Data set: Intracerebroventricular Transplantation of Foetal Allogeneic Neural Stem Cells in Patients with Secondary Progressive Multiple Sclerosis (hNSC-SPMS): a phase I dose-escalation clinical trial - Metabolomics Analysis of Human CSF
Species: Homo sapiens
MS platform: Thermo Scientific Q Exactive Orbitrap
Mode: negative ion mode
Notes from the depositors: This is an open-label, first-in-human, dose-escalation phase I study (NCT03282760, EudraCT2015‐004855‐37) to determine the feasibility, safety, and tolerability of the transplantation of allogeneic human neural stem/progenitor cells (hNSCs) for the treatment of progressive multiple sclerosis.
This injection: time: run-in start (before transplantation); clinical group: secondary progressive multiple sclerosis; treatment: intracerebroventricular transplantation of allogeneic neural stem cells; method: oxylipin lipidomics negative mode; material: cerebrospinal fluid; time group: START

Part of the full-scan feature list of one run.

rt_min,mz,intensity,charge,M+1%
5.37,149.071,3.1e4,-,-
5.37,661.026,3.0e4,-,-
5.37,169.097,2.8e4,-,-
5.37,157.097,2.7e4,-,-
5.37,167.082,2.5e4,-,-
5.37,302.023,2.3e4,-,-
5.39,531.046,1.2e5,1,34
5.39,525.078,2.8e4,-,-
5.39,644.142,2.0e4,-,-
5.39,509.064,2.3e5,1,39
5.39,589.087,1.3e5,1,45
5.39,391.019,1.1e5,1,37
5.39,553.109,8.1e4,1,49
5.39,467.052,4.1e4,1,44
5.39,535.098,3.6e4,1,55
5.39,318.980,3.3e4,-,-
5.39,703.024,2.9e4,-,-
5.39,616.105,2.0e4,-,-
5.40,667.048,2.8e5,1,49
5.40,418.959,1.6e5,1,35
5.40,713.053,1.0e5,1,65
5.40,689.093,8.9e4,1,52
5.40,433.066,6.5e4,1,28
5.40,735.035,4.9e4,1,48
5.40,662.056,4.5e4,1,52
5.40,527.020,4.4e4,1,35
5.40,689.030,3.2e4,-,-
5.40,703.108,2.1e4,-,-
5.40,759.043,6.9e4,1,76
5.40,576.997,3.4e4,1,46
5.40,683.092,2.0e4,-,-
5.42,497.093,1.4e5,1,30
5.42,439.283,4.9e4,1,26
5.42,659.082,2.0e4,1,56
5.43,271.228,1.4e5,1,13
5.43,150.012,5.4e4,-,-
5.43,506.051,2.1e4,-,-
5.43,433.011,1.6e5,1,37
5.43,649.089,1.1e5,1,57
5.43,451.023,1.1e5,1,28
5.43,591.050,4.9e4,1,41
5.43,569.067,2.7e4,-,-
5.43,773.095,2.5e4,1,67
5.43,125.034,2.5e4,-,-
5.44,493.070,9.8e4,1,40
5.45,595.102,2.1e5,1,50
5.45,573.090,3.5e4,1,45
5.45,537.114,2.8e4,1,44
5.45,654.459,2.0e4,-,-
5.45,223.375,7.3e4,1,14
5.45,659.402,3.9e4,1,47
5.45,457.317,3.8e4,-,-
5.45,238.678,3.6e4,-,-
5.45,369.301,2.7e4,-,-
5.46,227.201,9.5e4,1,17
5.46,295.189,4.3e4,-,-
5.47,224.032,1.1e5,-,-
5.47,541.142,2.2e4,-,-
5.48,490.996,1.8e5,1,46
5.48,739.088,1.3e5,1,67
5.48,717.106,1.0e5,1,62
5.48,649.035,8.5e4,1,50
5.48,734.096,7.1e4,1,67
5.48,233.028,5.1e4,-,-
5.48,761.132,4.2e4,1,75
5.48,159.008,3.8e4,-,-
5.48,641.107,3.5e4,1,53
5.48,307.047,3.5e4,-,-
5.48,755.133,3.5e4,1,54
5.49,721.129,1.4e5,1,66
5.50,568.362,8.6e4,1,33
5.50,685.417,2.8e4,-,-
5.50,433.332,2.3e4,-,-
5.50,691.428,4.9e4,1,36
5.50,597.081,3.3e4,1,54
5.51,327.233,2.5e5,1,26
5.51,395.220,3.7e4,-,-
5.52,659.027,1.1e5,1,60
5.52,357.014,1.1e5,1,31
5.52,731.067,7.7e4,1,64
5.52,323.221,7.6e4,1,17
5.52,585.510,6.2e4,1,38
5.52,429.195,2.1e4,-,-
5.52,614.545,2.0e4,-,-
5.52,112.984,2.9e5,-,-
5.52,283.264,1.6e5,-,-
5.52,299.259,7.9e4,1,18
5.52,643.086,4.4e4,1,53
5.52,474.192,3.3e4,-,-
5.52,613.542,2.9e4,-,-
5.52,470.198,2.0e4,-,-
5.53,297.244,1.0e5,1,19
5.53,655.069,4.2e4,1,48
5.53,717.444,3.0e4,-,-
5.53,352.286,2.3e4,-,-
5.53,583.028,2.3e4,-,-
5.54,613.076,2.5e5,1,54
5.54,649.055,6.8e4,1,38
5.54,659.082,3.5e4,1,53
5.55,223.376,4.9e4,-,-
5.55,583.119,4.4e4,-,-
5.55,302.022,3.5e4,-,-
5.55,164.895,2.0e4,-,-
5.56,755.133,5.4e4,1,55
5.56,165.261,3.2e4,-,-
5.56,343.053,2.8e4,-,-
5.56,490.997,2.6e5,1,38
5.56,739.088,1.7e5,1,58
5.56,557.060,1.7e5,1,45
5.56,387.097,1.0e5,1,23
5.56,723.128,8.5e4,1,68
5.56,785.093,8.4e4,1,74
5.56,649.036,7.1e4,-,-
5.56,722.130,6.2e4,-,-
5.56,561.056,2.5e4,-,-
5.56,565.016,2.0e4,-,-
5.57,657.047,6.5e4,1,66
5.57,457.317,4.8e4,1,34
5.57,163.061,4.7e4,-,-
5.57,775.148,4.3e4,1,67
5.57,775.184,3.7e4,1,69
5.57,641.108,3.7e4,-,-
5.57,525.078,3.5e4,-,-
5.57,627.056,2.6e4,1,59
5.57,463.096,2.2e4,-,-
5.57,376.042,2.0e4,-,-
5.57,761.133,2.8e5,1,60
5.57,734.096,1.2e5,1,62
5.57,611.115,5.8e4,1,58
5.57,759.114,4.9e4,1,54
5.57,740.122,3.1e4,-,-
5.57,473.305,2.8e4,-,-
5.57,642.108,2.8e4,1,67
5.57,748.147,2.5e4,-,-
5.57,747.119,2.2e4,-,-
5.57,770.133,2.2e4,1,73
5.57,749.150,2.1e4,1,69
5.59,242.176,3.7e4,-,-
5.59,257.176,3.1e4,-,-
5.59,469.161,2.9e4,-,-
5.59,439.153,2.3e4,-,-
5.59,127.039,2.3e4,-,-
5.59,520.104,2.0e4,-,-
5.59,493.069,2.5e5,1,39
5.59,537.114,1.8e5,1,50
5.59,375.024,1.8e5,-,-
5.59,256.236,1.1e5,-,-
5.59,509.010,9.6e4,-,-
5.59,407.265,8.7e4,1,23
5.59,421.030,5.0e4,-,-
5.59,523.062,4.9e4,-,-
5.59,515.051,3.7e4,-,-
5.59,506.151,3.6e4,-,-
5.59,116.920,3.2e4,-,-
5.59,627.147,3.0e4,-,-
5.59,659.547,2.8e4,-,-
5.59,584.118,2.2e4,-,-
5.60,269.212,9.2e4,1,18
5.60,429.195,7.7e4,1,23
5.60,573.090,5.9e4,-,-
5.60,470.198,5.9e4,1,30
5.60,474.192,3.5e4,-,-
5.60,519.104,3.4e4,-,-
5.60,668.536,2.6e4,-,-
5.60,122.035,2.8e4,-,-
5.61,725.087,6.9e4,-,-
5.61,171.102,6.8e4,-,-
5.61,351.252,5.3e4,-,-
5.62,253.217,2.4e5,-,-
5.62,121.093,6.2e4,-,-
5.62,191.019,6.0e4,-,-
5.62,112.984,3.1e5,-,-
5.62,393.070,2.9e5,-,-
5.62,281.016,2.8e5,-,-
5.62,549.130,2.6e5,1,55
5.62,208.976,2.3e5,-,-
5.62,115.405,2.0e5,-,-
5.62,120.825,1.8e5,-,-
5.62,355.032,1.7e5,-,-
5.62,139.006,1.5e5,-,-
5.62,461.385,1.3e5,-,-
5.62,653.089,1.1e5,-,-
5.62,659.026,1.1e5,-,-
5.62,101.932,1.1e5,-,-
5.62,103.039,9.9e4,-,-
5.62,302.985,8.7e4,-,-
5.62,120.959,8.6e4,-,-
5.62,241.217,8.5e4,-,-
5.62,265.148,8.2e4,-,-
5.62,156.980,5.8e4,-,-
5.63,460.838,2.0e5,1,38
5.63,633.057,1.8e5,-,-
5.63,640.128,1.4e5,-,-
5.63,120.942,8.6e4,-,-
5.63,340.997,8.5e4,-,-
5.63,115.654,5.0e4,-,-
5.63,505.924,3.0e5,1,44
5.63,537.133,2.6e5,1,48
5.63,639.128,2.1e5,-,-
5.63,635.055,1.6e5,-,-
